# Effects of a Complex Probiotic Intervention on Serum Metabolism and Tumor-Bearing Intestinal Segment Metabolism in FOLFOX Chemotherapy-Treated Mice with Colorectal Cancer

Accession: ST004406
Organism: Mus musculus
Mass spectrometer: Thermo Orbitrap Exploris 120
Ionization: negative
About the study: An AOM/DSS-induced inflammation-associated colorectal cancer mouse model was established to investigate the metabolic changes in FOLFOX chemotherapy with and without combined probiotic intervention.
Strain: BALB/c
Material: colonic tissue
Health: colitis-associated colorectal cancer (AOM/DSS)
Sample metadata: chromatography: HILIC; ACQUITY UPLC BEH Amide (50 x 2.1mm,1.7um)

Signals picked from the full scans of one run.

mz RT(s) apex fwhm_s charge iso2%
233.092 29 3.8e5 3 - -
551.303 29 3.7e5 7 - -
130.087 29 3.6e5 37 - -
395.045 29 3.3e5 3 - -
532.301 29 1.9e5 5 - -
612.988 30 1.5e6 3 1 -
625.297 30 1.5e6 3 1 -
606.980 30 1.5e6 3 - -
416.969 30 1.3e6 3 - -
344.985 30 1.2e6 4 - -
666.287 30 9.7e5 5 1 -
210.985 30 9.3e5 3 - -
257.027 30 8.9e5 4 - -
644.936 30 7.2e5 3 - -
135.029 30 7.2e5 6 - -
597.266 30 5.3e5 3 - -
541.227 30 4.9e5 5 - -
591.008 30 4.9e5 3 - -
840.954 30 4.4e5 3 - -
309.986 30 4.1e5 3 - -
549.287 30 3.6e5 5 - -
194.996 30 3.5e5 3 - -
496.272 30 3.5e5 6 - -
330.996 30 3.5e5 3 - -
239.016 30 3.5e5 3 - -
262.983 30 3.2e5 4 - -
198.933 30 2.7e5 3 - -
159.965 30 2.6e5 4 - -
515.225 30 2.6e5 3 - -
273.981 30 2.4e5 4 - -
181.011 30 2.4e5 3 - -
562.934 30 2.3e5 3 - -
563.209 30 2.1e5 3 - -
279.028 30 2.1e5 6 - -
956.546 30 2.1e5 3 - -
159.029 30 2.1e5 5 - -
438.951 30 2.0e5 3 - -
199.022 31 1.3e6 5 - -
177.040 31 9.7e5 8 - -
201.996 31 8.7e5 5 - -
273.001 31 6.3e5 3 - -
501.947 31 4.8e5 4 - -
217.970 31 4.2e5 5 - -
214.995 31 4.1e5 4 - -
271.006 31 3.4e5 4 - -
194.990 31 3.1e5 3 - -
151.006 31 3.0e5 3 - -
664.271 31 2.7e5 4 - -
343.991 31 2.7e5 3 - -
167.061 31 2.2e5 9 - -
296.007 31 9.8e5 3 - -
331.117 31 7.8e5 3 - -
521.128 31 5.6e5 3 - -
232.027 31 3.5e5 5 - -
381.263 31 3.0e5 5 - -
412.196 31 2.9e5 5 - -
168.102 31 2.8e5 3 - -
517.921 31 2.6e5 3 - -
144.045 31 2.3e5 7 - -
817.577 31 2.2e5 5 - -
143.034 31 1.4e5 3 - -
469.294 32 8.7e5 5 1 -
531.297 32 8.4e5 6 - -
201.025 32 6.5e5 10 - -
217.002 32 5.9e5 9 - -
174.055 32 5.3e5 3 - -
183.065 32 5.0e5 4 - -
227.128 32 5.0e5 9 - -
970.561 32 4.7e5 9 1 -
563.266 32 4.5e5 3 - -
948.577 32 3.7e5 5 1 -
175.024 32 3.3e5 4 - -
387.251 32 2.9e5 7 - -
946.564 32 2.5e5 3 - -
147.029 33 1.8e6 4 - -
315.253 33 1.0e6 5 1 -
207.050 33 7.6e5 5 - -
187.133 33 6.8e5 5 - -
565.282 33 5.3e5 4 - -
251.999 33 4.5e5 5 - -
142.025 33 3.2e5 18 - -
440.227 33 2.9e5 4 - -
381.030 33 2.8e5 4 - -
487.341 33 2.7e5 5 - -
156.066 33 2.5e5 5 - -
114.056 33 2.3e5 14 - -
361.164 33 1.9e5 3 - -
399.183 33 7.7e5 4 - -
193.022 33 7.6e5 3 - -
175.097 33 5.9e5 7 - -
226.995 33 5.3e5 4 - -
391.211 33 4.2e5 5 - -
206.012 33 3.7e5 3 - -
397.167 33 3.4e5 3 - -
380.252 33 2.7e5 11 - -
937.526 33 2.2e5 5 - -
187.097 33 2.1e5 11 - -
438.213 33 1.9e5 7 - -
112.017 34 1.6e6 3 - -
457.331 34 1.2e6 4 1 -
998.593 34 1.1e6 4 1 20
416.228 34 1.0e6 3 - -
367.098 34 9.2e5 3 - -
194.048 34 9.0e5 4 - -
248.079 34 8.6e5 5 2 -
962.537 34 4.9e5 5 - -
333.133 34 4.1e5 3 - -
964.551 34 3.1e5 6 - -
996.579 34 2.7e5 3 - -
130.059 34 2.6e5 8 - -
980.581 34 2.4e5 5 - -
994.563 34 2.2e5 4 - -
496.245 34 2.2e5 11 - -
285.206 34 2.1e5 3 - -
138.019 34 1.7e5 7 - -
241.045 34 1.7e5 11 - -
255.123 35 1.7e6 5 1 -
145.086 35 1.0e6 5 - -
473.326 35 7.3e5 4 1 -
101.024 35 7.1e5 38 - -
848.578 35 7.0e5 5 1 -
82.946 35 5.6e5 2 - -
437.198 35 3.9e5 5 - -
321.104 35 3.6e5 3 - -
127.076 35 3.0e5 4 - -
827.552 35 2.6e5 3 - -
209.031 35 2.5e5 7 - -
226.082 35 2.1e5 3 - -
852.609 35 1.7e6 4 1 -
80.279 35 1.4e6 3 - -
871.574 35 1.4e6 5 1 23
896.637 35 1.0e6 3 1 -
850.595 35 8.0e5 4 1 -
798.540 35 7.9e5 4 1 -
890.589 35 7.7e5 4 - -
96.512 35 5.6e5 3 - -
936.521 35 4.5e5 8 - -
800.555 35 4.2e5 3 - -
523.244 35 4.0e5 8 - -
888.574 35 3.8e5 3 - -
490.292 35 3.7e5 5 - -
867.547 35 3.5e5 3 - -
834.501 35 3.4e5 3 - -
335.106 35 3.2e5 3 - -
355.248 35 2.8e5 8 - -
96.624 35 2.7e5 3 - -
357.263 35 2.3e5 14 - -
499.244 35 2.1e5 3 - -
521.248 35 1.9e5 7 - -
464.277 35 1.8e5 5 - -
131.993 35 1.7e5 16 - -
475.264 35 1.6e5 10 - -
276.028 35 1.6e5 7 - -
736.526 36 1.8e6 4 1 -
241.082 36 1.7e6 3 - -
83.170 36 1.6e6 4 - -
115.040 36 1.4e6 31 - -
843.547 36 1.3e6 5 1 -
826.595 36 1.1e6 5 1 -
760.526 36 9.6e5 4 1 -
83.058 36 8.8e5 4 - -
937.555 36 8.6e5 5 - -
83.394 36 8.3e5 4 - -
85.837 36 8.0e5 4 - -
83.281 36 7.2e5 3 - -
810.505 36 7.2e5 3 1 -
241.143 36 7.1e5 6 - -
147.011 36 7.1e5 8 - -
301.103 36 6.5e5 3 - -
142.060 36 6.1e5 3 - -
147.044 36 6.1e5 5 - -
732.495 36 5.0e5 4 - -
86.061 36 4.6e5 4 - -
952.551 36 4.6e5 3 - -
304.077 36 4.5e5 4 - -
151.039 36 4.4e5 6 - -
954.567 36 4.1e5 5 1 -
83.505 36 4.1e5 4 - -
963.569 36 3.8e5 3 - -
85.948 36 3.8e5 3 - -
485.289 36 3.7e5 5 - -
854.585 36 3.4e5 5 - -
928.552 36 3.2e5 5 - -
93.509 36 3.2e5 4 - -
1126.766 36 3.1e5 3 - -
477.260 36 3.0e5 7 - -
275.103 36 3.0e5 8 - -
935.536 36 3.0e5 3 - -
965.597 36 2.9e5 3 - -
785.506 36 2.7e5 5 - -
201.112 36 2.3e5 10 - -
921.529 36 2.3e5 3 - -
201.149 36 2.3e5 7 - -
86.172 36 2.3e5 3 - -
813.534 36 1.9e5 6 - -
557.286 36 1.7e6 5 1 -
559.302 36 1.5e6 5 1 -
720.494 36 1.4e6 5 1 -
786.504 36 1.1e6 5 1 -
80.391 36 9.2e5 4 - -
